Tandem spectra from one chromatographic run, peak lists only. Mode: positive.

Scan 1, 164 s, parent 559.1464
{"peaks": {"371.0616": 3,"402.1048": 64,"403.1053": 11,"404.1031": 7,"428.0843": 10,"429.0844": 2,"430.0836": 2,"458.0959": 2,"460.1063": 2,"462.1056": 1,"472.1103": 1,"473.1092": 2,"478.1279": 1,"483.1199": 3,"484.0918": 2,"499.1163": 5,"500.1300": 1,"527.1165": 74,"528.1183": 19,"529.1154": 8,"530.1138": 1,"559.1444": 100}}

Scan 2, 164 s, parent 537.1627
{"peaks": {"181.0473": 6,"183.0641": 7,"184.0490": 8,"259.0419": 10,"261.0341": 7,"278.0662": 7,"280.0784": 24,"297.1036": 8,"320.0550": 16,"323.1201": 9,"337.0842": 18,"338.0681": 19,"434.0922": 6,"459.1310": 8,"460.1137": 100,"461.1147": 28,"462.1139": 12,"473.1068": 13,"475.1158": 5,"477.1399": 25,"478.1436": 8,"505.1352": 5}}

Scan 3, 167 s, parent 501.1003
{"peaks": {"227.0540": 5,"247.0308": 4,"320.0501": 6,"359.0558": 7,"401.0401": 8,"403.0539": 100,"404.0526": 25,"405.0553": 9,"419.0462": 9,"430.0646": 55,"431.0711": 14,"432.0565": 5,"433.1028": 3,"444.0485": 8,"462.0640": 8,"474.0879": 78,"475.0896": 12,"476.0846": 7,"477.0833": 4,"490.0516": 13,"492.0486": 7,"501.0987": 77}}

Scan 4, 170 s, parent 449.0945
{"peaks": {"207.0192": 2,"259.0422": 2,"262.1017": 2,"271.0099": 2,"276.1869": 2,"320.0253": 2,"337.0597": 2,"347.0330": 5,"372.0702": 2,"375.0682": 2,"380.0813": 3,"383.4308": 2,"394.1014": 2,"406.0383": 2,"410.3129": 3,"417.0671": 16,"418.0728": 5,"430.3439": 3,"445.3234": 6,"446.3378": 8,"447.0569": 2,"449.0918": 100}}

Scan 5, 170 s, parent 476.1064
{"peaks": {"166.0342": 4,"209.0418": 3,"227.0546": 18,"236.0607": 3,"259.0411": 6,"306.0914": 4,"320.0547": 6,"363.0613": 11,"391.0898": 31,"392.0908": 7,"393.0803": 5,"408.0809": 5,"412.1092": 4,"416.0847": 64,"417.0844": 10,"418.0750": 8,"433.1144": 9,"434.1004": 7,"435.0792": 76,"436.0821": 17,"437.0765": 8,"476.1036": 100}}

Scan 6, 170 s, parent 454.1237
{"peaks": {"155.0315": 11,"166.0391": 14,"183.0662": 10,"184.0477": 42,"226.0692": 11,"227.0577": 18,"241.0729": 24,"258.0948": 53,"259.0685": 57,"260.0764": 11,"302.0497": 10,"320.0564": 32,"337.0805": 33,"338.0792": 16,"363.0577": 10,"380.0858": 100,"381.0858": 11,"395.0823": 9,"412.1130": 57,"413.1125": 16,"414.1031": 10,"451.0893": 18}}

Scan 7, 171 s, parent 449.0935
{"peaks": {"209.0787": 2,"236.0547": 2,"239.0611": 3,"240.1662": 2,"259.0491": 2,"294.1942": 3,"296.0997": 2,"307.2371": 2,"334.0785": 2,"385.0928": 4,"395.0764": 2,"407.1413": 2,"409.0721": 3,"414.2584": 2,"417.0742": 8,"418.0728": 3,"427.3737": 2,"437.1411": 2,"445.3304": 5,"446.3415": 7,"447.3329": 5,"449.0912": 100}}

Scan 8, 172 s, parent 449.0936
{"peaks": {"194.1029": 2,"197.0267": 3,"259.0414": 2,"260.0754": 2,"281.0600": 2,"306.0948": 8,"347.0243": 3,"348.1704": 3,"364.1208": 2,"374.0648": 3,"376.0416": 2,"378.0464": 2,"406.0455": 2,"407.0929": 3,"409.1430": 2,"412.3248": 2,"417.0701": 8,"418.0689": 7,"432.2105": 2,"446.3270": 4,"447.0896": 6,"449.0923": 100}}

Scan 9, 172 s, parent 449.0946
{"peaks": {"227.0556": 3,"234.0708": 1,"236.0629": 2,"269.0616": 1,"306.0901": 6,"320.0461": 1,"347.0272": 1,"374.0648": 2,"376.0370": 3,"379.0497": 2,"380.0795": 1,"399.3068": 1,"406.0351": 2,"407.0969": 4,"417.0637": 7,"418.0659": 3,"419.0522": 2,"445.3363": 2,"446.3206": 2,"446.4414": 1,"447.0806": 4,"449.0925": 100}}

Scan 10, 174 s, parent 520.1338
{"peaks": {"210.0362": 1,"241.0650": 1,"249.0503": 1,"272.0490": 1,"306.0881": 2,"418.0638": 2,"419.0547": 1,"440.1187": 1,"445.0914": 1,"460.1078": 2,"461.1053": 1,"477.0723": 1,"478.0893": 1,"488.1064": 7,"489.1093": 2,"490.0970": 1,"504.0700": 1,"517.1281": 1,"517.6238": 1,"518.1264": 1,"520.1323": 100}}

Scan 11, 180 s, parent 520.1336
{"peaks": {"210.0414": 1,"272.0468": 1,"306.0887": 2,"391.0529": 1,"418.0625": 2,"419.0616": 1,"445.0948": 1,"460.1158": 2,"461.1061": 1,"468.1237": 1,"476.0667": 1,"477.0802": 1,"488.1039": 8,"489.1101": 2,"490.1037": 1,"517.1196": 1,"517.6238": 1,"518.1277": 1,"518.2600": 1,"520.1318": 100}}

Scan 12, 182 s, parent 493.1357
{"peaks": {"138.0082": 8,"166.0361": 7,"181.0478": 15,"184.0490": 24,"209.0441": 19,"227.0521": 25,"241.0682": 48,"242.0692": 7,"252.0824": 7,"259.0395": 53,"260.0428": 9,"261.0379": 7,"302.0461": 21,"303.0381": 8,"320.0555": 41,"338.0650": 7,"363.0588": 41,"406.1049": 9,"433.1119": 100,"434.1153": 24,"435.1047": 15,"493.1338": 12}}

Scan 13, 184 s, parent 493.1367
{"peaks": {"138.0061": 9,"181.0477": 13,"184.0471": 11,"209.0458": 9,"227.0511": 17,"236.0515": 5,"241.0689": 33,"259.0400": 38,"260.0406": 5,"261.0323": 6,"302.0431": 15,"320.0545": 33,"321.0524": 8,"363.0606": 31,"364.0616": 10,"381.0661": 7,"388.0913": 7,"406.1052": 8,"433.1115": 100,"434.1149": 19,"435.1102": 11,"493.1315": 17}}

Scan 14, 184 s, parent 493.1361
{"peaks": {"138.0074": 5,"181.0475": 15,"184.0474": 12,"209.0451": 8,"227.0529": 16,"241.0696": 39,"259.0391": 33,"260.0414": 6,"302.0471": 11,"320.0542": 28,"321.0582": 6,"338.0619": 6,"363.0608": 30,"364.0615": 8,"365.0589": 5,"381.0695": 7,"388.0907": 6,"406.1039": 9,"433.1118": 100,"434.1149": 19,"435.1098": 6,"493.1318": 15}}

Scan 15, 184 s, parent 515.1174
{"peaks": {"210.0387": 3,"240.0444": 2,"241.0723": 1,"401.0386": 3,"406.1000": 1,"419.0515": 2,"428.0811": 2,"429.0915": 1,"444.0396": 1,"445.0943": 5,"485.0985": 6,"485.5936": 4,"486.0931": 3,"486.5898": 1,"488.1041": 100,"489.1066": 24,"490.1029": 11,"491.1007": 1,"498.6003": 2,"499.1039": 1,"504.0699": 2,"515.1156": 52}}

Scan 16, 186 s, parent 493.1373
{"peaks": {"166.0366": 4,"181.0471": 6,"184.0463": 6,"209.0472": 5,"227.0524": 12,"236.0497": 4,"241.0677": 36,"252.0835": 5,"259.0396": 23,"260.0463": 4,"302.0474": 10,"320.0543": 26,"321.0558": 6,"363.0618": 25,"364.0639": 5,"388.0944": 4,"406.0985": 9,"433.1130": 100,"434.1163": 19,"435.1129": 8,"447.1262": 3,"493.1365": 14}}

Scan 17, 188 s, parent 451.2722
{"peaks": {"174.0969": 7,"238.1279": 20,"238.2044": 6,"239.1246": 13,"240.1437": 12,"252.1452": 12,"266.1938": 5,"269.1628": 6,"278.1606": 14,"280.2012": 5,"292.1695": 11,"294.1899": 49,"295.1980": 8,"296.2168": 7,"320.1680": 15,"337.1927": 100,"338.1985": 13,"349.2774": 5,"385.2554": 5,"404.2810": 18,"448.3098": 26,"449.3138": 17}}

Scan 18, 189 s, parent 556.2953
{"peaks": {"136.1115": 7,"139.1249": 6,"184.1366": 91,"185.1440": 15,"215.1127": 6,"266.1523": 6,"283.1940": 7,"292.1685": 12,"299.2120": 11,"311.2085": 8,"337.1848": 7,"402.0988": 7,"444.3408": 6,"467.0566": 10,"473.2468": 7,"510.2869": 71,"511.2910": 14,"512.2855": 18,"513.2863": 6,"553.2525": 9,"554.3024": 9,"556.2961": 100}}

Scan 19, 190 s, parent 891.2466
{"peaks": {"170.0329": 6,"181.0443": 11,"183.0623": 7,"227.0540": 5,"258.0995": 7,"338.0661": 8,"355.0575": 8,"363.0941": 6,"380.1206": 5,"395.0881": 9,"396.0930": 7,"406.1027": 13,"409.1003": 17,"410.1019": 6,"426.1263": 72,"427.1281": 14,"428.1255": 9,"438.1282": 100,"439.1270": 15,"440.1220": 12,"466.1208": 25,"467.1246": 8}}

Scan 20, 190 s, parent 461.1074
{"peaks": {"140.1464": 27,"166.0375": 26,"184.0476": 18,"210.0438": 17,"227.0524": 34,"252.0891": 18,"259.0404": 59,"278.1979": 22,"279.2036": 17,"313.9889": 20,"320.0651": 91,"321.0550": 22,"322.0483": 25,"338.0660": 23,"363.0585": 89,"364.0566": 33,"365.0548": 17,"381.0749": 21,"433.1086": 100,"434.1169": 24,"442.3141": 19,"458.3089": 31}}

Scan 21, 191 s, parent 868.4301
{"peaks": {"175.0992": 11,"231.1516": 23,"259.1490": 100,"260.1522": 32,"364.0600": 12,"385.1678": 11,"452.4531": 15,"461.2547": 15,"497.2153": 15,"507.2567": 12,"518.2656": 16,"585.7803": 13,"616.7738": 12,"625.2894": 19,"640.7599": 28,"663.2592": 11,"695.2548": 11,"699.1935": 12,"699.9691": 12,"787.4241": 11,"850.4371": 13,"868.4276": 41}}

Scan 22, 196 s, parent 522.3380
{"peaks": {"184.1381": 27,"185.1414": 3,"238.1268": 4,"294.1886": 4,"311.2174": 100,"312.2188": 19,"313.2226": 2,"476.3251": 3,"477.3326": 2,"522.3369": 28}}

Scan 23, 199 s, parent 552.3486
{"peaks": {"184.1358": 72,"185.1415": 43,"210.0291": 15,"242.1520": 23,"278.1961": 22,"292.1816": 32,"299.2078": 20,"307.1812": 16,"308.1283": 24,"309.1935": 21,"310.1939": 30,"311.2139": 59,"314.1470": 23,"317.1936": 16,"327.2144": 24,"341.2199": 18,"396.1414": 18,"485.4819": 18,"508.3797": 38,"520.3253": 38,"550.2555": 16,"552.3567": 100}}

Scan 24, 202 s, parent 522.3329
{"peaks": {"184.0515": 2,"184.1368": 37,"238.1281": 5,"276.1800": 4,"277.1821": 4,"278.1910": 2,"282.1761": 2,"294.1876": 5,"311.2156": 100,"312.2162": 14,"314.1612": 3,"320.0533": 3,"336.0971": 3,"350.1640": 2,"441.1887": 2,"476.3161": 3,"478.1361": 3,"487.1095": 4,"518.2526": 3,"519.2607": 13,"520.2492": 17,"522.3331": 23}}

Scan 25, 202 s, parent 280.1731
{"peaks": {"158.0656": 100,"159.0817": 21,"166.0671": 21,"182.1035": 30,"184.0825": 43,"185.0808": 20,"194.1028": 19,"196.0794": 40,"198.0955": 34,"201.1097": 36,"209.0858": 25,"210.0900": 39,"212.1061": 68,"213.1138": 29,"222.0903": 24,"225.1092": 24,"235.0666": 26,"236.1068": 35,"237.1117": 24,"238.1159": 35,"263.1419": 20,"280.1703": 96}}

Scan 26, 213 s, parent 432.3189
{"peaks": {"396.3389": 1,"397.3487": 1,"432.3180": 100}}

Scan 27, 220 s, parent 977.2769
{"peaks": {"153.0689": 1,"183.0629": 4,"184.0484": 2,"307.0883": 3,"320.0557": 1,"335.1214": 6,"336.1111": 2,"337.0829": 15,"338.0795": 3,"339.0759": 1,"471.1295": 1,"489.1406": 100,"490.1427": 23,"491.1390": 8,"492.1392": 1}}

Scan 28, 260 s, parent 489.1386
{"peaks": {"153.1291": 11,"166.0371": 54,"183.0632": 11,"184.0481": 47,"207.1183": 20,"209.0821": 15,"233.0187": 20,"234.0708": 14,"238.9921": 9,"259.0440": 15,"319.1037": 10,"320.0374": 10,"322.0627": 9,"335.1208": 60,"336.1199": 13,"337.0833": 84,"338.0736": 29,"339.0883": 10,"364.1208": 9,"394.2025": 9,"471.1252": 11,"489.1335": 100}}

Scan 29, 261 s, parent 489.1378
{"peaks": {"166.0370": 27,"171.0989": 8,"184.0470": 35,"186.0533": 7,"209.0732": 9,"233.0343": 8,"259.0465": 18,"261.1633": 7,"289.0887": 7,"307.0869": 20,"318.0885": 11,"335.1254": 39,"336.1136": 10,"337.0823": 100,"338.0780": 26,"339.0727": 27,"363.1010": 7,"413.3376": 7,"414.2453": 7,"485.3694": 7,"487.3602": 9,"489.1381": 62}}

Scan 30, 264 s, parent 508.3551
{"peaks": {"119.9565": 23,"164.0198": 27,"186.1490": 30,"187.1592": 23,"265.0718": 35,"275.2025": 22,"278.1986": 86,"278.7883": 24,"287.8220": 37,"295.2173": 100,"312.2180": 47,"324.2254": 22,"328.1859": 34,"335.1045": 24,"343.1218": 34,"344.1380": 31,"345.0136": 29,"377.1408": 23,"423.1671": 30,"437.2609": 22,"448.3274": 83,"450.3470": 24}}

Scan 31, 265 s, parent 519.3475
{"peaks": {"176.0874": 15,"185.8882": 17,"200.1165": 11,"215.1126": 15,"219.1892": 13,"231.1445": 11,"235.1057": 9,"257.1510": 11,"259.1742": 14,"271.1695": 11,"273.1864": 11,"274.1882": 13,"365.1676": 10,"378.2186": 12,"383.2935": 13,"421.2416": 10,"422.2496": 10,"429.2205": 13,"451.3960": 11,"458.3159": 10,"491.1021": 12,"517.3744": 100}}

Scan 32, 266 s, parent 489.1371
{"peaks": {"156.0183": 12,"166.0418": 40,"184.0472": 71,"184.8901": 12,"197.1250": 15,"207.1200": 51,"245.1508": 13,"259.0360": 27,"292.0550": 12,"307.0862": 12,"318.0910": 15,"320.0495": 20,"322.0597": 16,"334.1133": 13,"335.1176": 53,"336.1108": 28,"337.0855": 96,"338.0876": 19,"339.1071": 19,"393.9874": 13,"487.3569": 20,"489.1440": 100}}

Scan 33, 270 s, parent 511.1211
{"peaks": {"234.1195": 9,"257.1510": 14,"262.9843": 34,"269.0092": 8,"295.2227": 10,"311.3063": 7,"319.0923": 12,"334.8478": 5,"340.2467": 12,"345.0018": 6,"345.2860": 9,"346.9581": 9,"350.1833": 6,"404.0977": 7,"429.3312": 7,"448.2190": 7,"475.3245": 7,"485.0184": 8,"508.0276": 7,"508.4444": 8,"509.3085": 8,"511.1227": 100}}

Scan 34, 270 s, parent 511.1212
{"peaks": {"249.0989": 4,"252.8555": 6,"262.9899": 3,"265.0406": 4,"269.0197": 6,"269.1974": 5,"273.0600": 4,"277.1834": 3,"280.1950": 4,"292.9926": 4,"311.1376": 3,"363.0997": 4,"452.3581": 4,"453.1991": 3,"468.2907": 4,"490.0573": 5,"494.3423": 4,"498.5606": 5,"508.1138": 4,"508.3438": 3,"509.3647": 3,"511.1204": 100}}

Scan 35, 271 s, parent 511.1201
{"peaks": {"186.9935": 12,"234.0220": 8,"262.1532": 9,"262.9869": 16,"266.8911": 10,"269.9929": 6,"273.0600": 7,"281.0492": 9,"282.1617": 6,"284.1568": 6,"301.0119": 7,"327.1243": 7,"348.9200": 5,"406.2148": 6,"451.0440": 8,"462.1449": 6,"468.0562": 10,"470.2101": 6,"493.3082": 8,"501.2544": 10,"508.0936": 8,"511.1180": 100}}

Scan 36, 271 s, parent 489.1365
{"peaks": {"138.0069": 19,"153.0707": 27,"166.0378": 36,"184.0488": 100,"184.8987": 17,"185.0555": 23,"207.1170": 32,"259.0402": 38,"268.9988": 23,"290.1083": 20,"307.0883": 19,"309.1730": 17,"320.0589": 43,"335.1244": 35,"336.1088": 32,"337.0773": 69,"338.0677": 32,"406.3304": 20,"439.2626": 19,"467.1052": 19,"487.3558": 30,"489.1350": 72}}

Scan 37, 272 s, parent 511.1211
{"peaks": {"186.1403": 5,"235.0861": 7,"251.1555": 10,"262.9692": 6,"268.9996": 13,"275.0544": 6,"295.2227": 5,"344.9781": 7,"347.2194": 7,"348.2417": 10,"371.1608": 6,"375.2121": 5,"383.2061": 5,"404.2387": 8,"452.1954": 7,"469.3259": 5,"473.1312": 7,"490.1560": 4,"500.3129": 8,"508.1138": 7,"509.1777": 8,"511.1183": 100}}

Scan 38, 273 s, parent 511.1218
{"peaks": {"187.0022": 10,"254.2054": 5,"266.9744": 10,"268.9988": 9,"282.2045": 10,"297.8242": 7,"303.1279": 5,"312.1053": 5,"344.2208": 6,"344.9781": 6,"346.8038": 6,"348.9915": 7,"354.2028": 5,"455.1689": 7,"461.3327": 8,"466.2101": 7,"472.2581": 5,"481.2773": 7,"482.3175": 10,"493.3224": 5,"509.2843": 7,"511.1222": 100}}

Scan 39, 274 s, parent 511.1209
{"peaks": {"182.9537": 5,"236.1232": 7,"249.1492": 7,"262.9795": 10,"264.9813": 7,"268.9996": 5,"274.1354": 4,"278.1713": 5,"282.1938": 8,"305.2291": 6,"327.1704": 5,"352.1902": 9,"365.8013": 6,"402.1140": 5,"423.2851": 4,"429.2318": 4,"431.2964": 7,"460.3378": 6,"471.3304": 5,"485.0746": 4,"507.4531": 4,"511.1229": 100}}

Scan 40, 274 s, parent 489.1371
{"peaks": {"138.0069": 20,"153.0659": 21,"166.0342": 40,"183.1607": 18,"184.0493": 100,"186.0446": 21,"259.0251": 18,"260.0314": 20,"269.0049": 20,"290.0649": 18,"307.0956": 28,"317.1079": 25,"335.1157": 65,"337.0813": 60,"338.0648": 20,"409.2654": 21,"437.1410": 18,"473.1035": 24,"480.9417": 21,"487.2749": 26,"487.3701": 52,"489.1346": 54}}

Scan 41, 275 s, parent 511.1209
{"peaks": {"173.0387": 8,"186.9935": 17,"232.1146": 7,"263.0002": 7,"266.0170": 10,"266.9848": 6,"268.9931": 8,"273.9877": 8,"311.1376": 10,"334.6612": 7,"343.1218": 12,"345.0018": 7,"365.1189": 8,"406.2277": 8,"407.2047": 6,"418.0424": 7,"449.1776": 7,"496.2859": 9,"498.8169": 13,"508.0995": 10,"508.7606": 5,"511.1209": 100}}

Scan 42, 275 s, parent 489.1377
{"peaks": {"166.0282": 35,"181.0532": 27,"184.0453": 62,"218.8402": 22,"221.0049": 20,"233.0479": 23,"262.8762": 26,"266.9015": 24,"274.1777": 23,"318.1024": 22,"320.0587": 39,"321.0652": 22,"322.0482": 22,"335.1200": 96,"336.0971": 61,"337.0829": 61,"338.0778": 36,"339.0836": 24,"460.3378": 20,"486.1000": 26,"487.3558": 100,"489.1396": 44}}

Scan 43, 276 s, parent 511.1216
{"peaks": {"184.8936": 9,"187.0022": 6,"262.9851": 7,"264.0557": 12,"269.0073": 23,"334.7079": 13,"335.1745": 7,"343.2162": 5,"344.9952": 7,"347.2669": 5,"356.1490": 10,"363.2455": 9,"377.1656": 7,"377.2894": 6,"426.2147": 7,"429.2997": 8,"444.2600": 7,"469.0635": 7,"469.3397": 8,"508.4300": 5,"509.3071": 13,"511.1179": 100}}

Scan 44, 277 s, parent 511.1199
{"peaks": {"185.8882": 5,"187.0022": 6,"200.9741": 7,"247.9934": 8,"262.9984": 8,"263.9935": 7,"266.8911": 7,"269.0014": 17,"274.0616": 8,"282.1831": 9,"283.1155": 5,"361.1952": 7,"367.2047": 6,"371.1443": 12,"402.0500": 5,"406.1891": 5,"453.3076": 6,"469.4225": 6,"485.5520": 7,"509.4366": 8,"509.5373": 7,"511.1234": 100}}

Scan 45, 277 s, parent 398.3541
{"peaks": {"167.0660": 2,"183.0485": 3,"185.0721": 2,"187.1592": 2,"189.1615": 2,"195.0668": 2,"215.1874": 3,"220.1028": 3,"227.0775": 5,"230.2054": 2,"235.1252": 2,"245.1308": 4,"258.1137": 2,"259.1379": 4,"300.1609": 2,"301.1737": 3,"302.1631": 2,"319.1352": 2,"337.1469": 3,"366.1468": 2,"369.1372": 2,"398.3556": 100}}

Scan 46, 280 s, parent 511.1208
{"peaks": {"225.0793": 8,"262.0810": 11,"269.0092": 13,"296.0009": 5,"331.9728": 8,"338.0749": 3,"339.8940": 6,"344.2444": 4,"345.2267": 4,"346.9463": 8,"348.8962": 4,"350.9830": 5,"359.1628": 7,"368.8433": 10,"396.2174": 3,"428.7848": 4,"429.2661": 3,"453.3619": 5,"468.0562": 4,"509.3503": 7,"509.4510": 5,"511.1207": 100}}

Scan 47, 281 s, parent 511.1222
{"peaks": {"184.8987": 7,"187.0022": 15,"223.0280": 7,"242.9898": 7,"262.9795": 14,"263.9832": 10,"264.9784": 7,"269.0139": 14,"278.1926": 6,"339.2715": 9,"348.9200": 7,"357.1602": 10,"426.2015": 12,"427.2945": 3,"429.2733": 10,"450.2726": 4,"477.0076": 3,"480.3548": 5,"489.1263": 5,"497.2378": 5,"507.3094": 2,"511.1159": 100}}

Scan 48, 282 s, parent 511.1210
{"peaks": {"187.0022": 10,"234.0610": 6,"262.9882": 22,"268.9911": 16,"286.1482": 11,"291.1516": 7,"309.1842": 5,"347.1956": 7,"366.1793": 10,"371.1976": 6,"374.3112": 10,"411.2020": 4,"427.2155": 9,"429.3154": 6,"430.0397": 4,"456.2575": 6,"468.0562": 7,"493.3224": 8,"496.2433": 5,"508.3142": 7,"509.3215": 7,"511.1206": 100}}

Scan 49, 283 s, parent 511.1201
{"peaks": {"262.9898": 4,"268.9987": 24,"292.1858": 7,"345.0491": 6,"348.9081": 5,"358.2090": 6,"375.2245": 4,"398.3519": 6,"427.1496": 6,"427.3031": 5,"446.7761": 9,"452.2090": 3,"453.2805": 4,"468.2217": 6,"468.7874": 7,"488.0977": 6,"488.2808": 3,"508.3703": 7,"508.6600": 9,"508.9907": 10,"509.3414": 7,"511.1213": 100}}

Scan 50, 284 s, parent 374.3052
{"peaks": {"215.0378": 9,"254.8461": 6,"335.1395": 7,"335.9218": 8,"337.1379": 5,"374.3054": 100}}

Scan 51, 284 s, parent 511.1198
{"peaks": {"193.1626": 8,"262.9795": 20,"269.0019": 12,"272.7967": 3,"273.0600": 11,"274.1671": 3,"285.9972": 6,"287.0006": 9,"294.9271": 9,"347.2075": 5,"349.1939": 4,"356.1249": 5,"374.3359": 7,"376.9922": 7,"380.2171": 4,"410.1815": 3,"438.1144": 3,"468.8150": 7,"484.0782": 7,"489.4788": 3,"508.3868": 5,"511.1217": 100}}

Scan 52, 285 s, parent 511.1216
{"peaks": {"153.0738": 7,"187.0022": 12,"247.1509": 11,"262.9795": 4,"264.0764": 12,"266.8962": 8,"269.0062": 9,"276.1761": 11,"284.0493": 5,"347.2550": 11,"358.1608": 9,"359.1386": 5,"366.8261": 11,"371.1607": 9,"378.9255": 6,"424.2167": 12,"429.3261": 4,"465.0821": 9,"486.1562": 9,"493.2657": 10,"511.1282": 100}}

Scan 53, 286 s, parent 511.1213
{"peaks": {"231.0573": 6,"232.0855": 8,"269.0044": 16,"317.1254": 6,"319.0467": 8,"334.2881": 7,"345.2267": 2,"345.9852": 10,"371.1607": 8,"374.2989": 6,"386.2067": 7,"430.2644": 3,"451.3012": 4,"452.1412": 5,"455.3185": 3,"463.2418": 6,"483.2651": 6,"508.9763": 3,"509.3647": 6,"509.5517": 3,"511.1172": 100}}

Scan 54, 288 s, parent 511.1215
{"peaks": {"168.9628": 4,"170.1247": 5,"241.1847": 7,"262.9898": 7,"267.0160": 6,"269.0029": 10,"273.0494": 9,"278.2563": 7,"344.1852": 6,"346.9143": 8,"355.9565": 3,"372.1684": 5,"378.3301": 6,"439.0889": 10,"447.3152": 4,"473.2560": 3,"507.3669": 5,"508.2000": 2,"508.4731": 3,"509.2064": 4,"509.3215": 6,"511.1163": 100}}

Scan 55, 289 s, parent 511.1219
{"peaks": {"184.8900": 7,"186.9935": 9,"248.1741": 9,"257.2430": 10,"262.1532": 7,"262.9898": 11,"264.9576": 3,"266.7869": 3,"268.9968": 21,"282.1938": 14,"322.2427": 6,"340.3525": 4,"344.8242": 4,"345.2030": 8,"420.1564": 6,"439.0889": 9,"441.2019": 6,"445.2548": 4,"477.2303": 5,"508.5737": 5,"509.3215": 7,"511.1182": 100}}

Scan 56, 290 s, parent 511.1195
{"peaks": {"184.8380": 4,"266.8910": 17,"268.9987": 22,"305.9534": 4,"310.1714": 6,"343.2398": 6,"360.2025": 8,"371.1180": 10,"378.3501": 8,"409.2138": 4,"426.2278": 7,"442.1129": 7,"450.2591": 4,"473.9496": 6,"475.2272": 10,"481.3612": 6,"492.1903": 5,"499.8282": 8,"506.3479": 6,"509.3071": 8,"509.4078": 5,"511.1199": 100}}

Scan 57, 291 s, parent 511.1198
{"peaks": {"184.8900": 7,"187.0022": 6,"262.9889": 6,"269.0142": 6,"274.7585": 3,"276.1338": 6,"279.1928": 5,"302.8838": 7,"321.1337": 7,"338.0749": 7,"345.9970": 6,"368.3538": 6,"372.3898": 3,"378.3301": 5,"391.2465": 3,"422.1186": 2,"428.2965": 5,"446.1026": 6,"450.2455": 3,"508.3237": 5,"511.1174": 100}}

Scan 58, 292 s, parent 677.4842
{"peaks": {"156.1092": 2,"187.0022": 2,"266.8869": 3,"268.9983": 6,"318.8532": 2,"323.8352": 2,"394.9749": 2,"399.3831": 2,"506.0467": 2,"511.1186": 17,"512.1188": 6,"513.1178": 2,"514.1329": 2,"533.0899": 3,"634.3947": 2,"635.3893": 2,"636.4125": 3,"637.4353": 2,"643.4301": 2,"674.3063": 2,"675.3557": 2,"677.4835": 100}}

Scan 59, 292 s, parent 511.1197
{"peaks": {"185.8968": 12,"221.1186": 10,"225.2132": 9,"244.8514": 9,"257.0284": 12,"266.9848": 8,"268.9944": 25,"278.1925": 11,"289.0019": 12,"327.2050": 13,"345.0136": 12,"349.0867": 9,"371.1853": 9,"375.0022": 10,"412.3532": 12,"421.2285": 9,"429.2524": 9,"452.2090": 8,"479.3354": 11,"508.3437": 9,"508.6743": 9,"511.1175": 100}}

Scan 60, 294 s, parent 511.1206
{"peaks": {"182.9019": 4,"266.8955": 15,"268.9987": 6,"284.8234": 5,"287.1518": 5,"294.1613": 8,"311.1151": 7,"321.2023": 6,"348.8962": 14,"359.1869": 10,"371.1730": 14,"403.0732": 6,"425.3071": 11,"427.2813": 10,"430.2908": 11,"447.9895": 13,"450.2320": 5,"507.4243": 7,"508.3581": 13,"509.2352": 13,"509.3646": 6,"511.1264": 100}}

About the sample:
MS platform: microQTOF
This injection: run type: standard; method: microQTOF
Project: Freshwater Cyanobacteria Standards University of Hawaii at Manoa
Tags: Freshwater Cultured Cyanobacteria
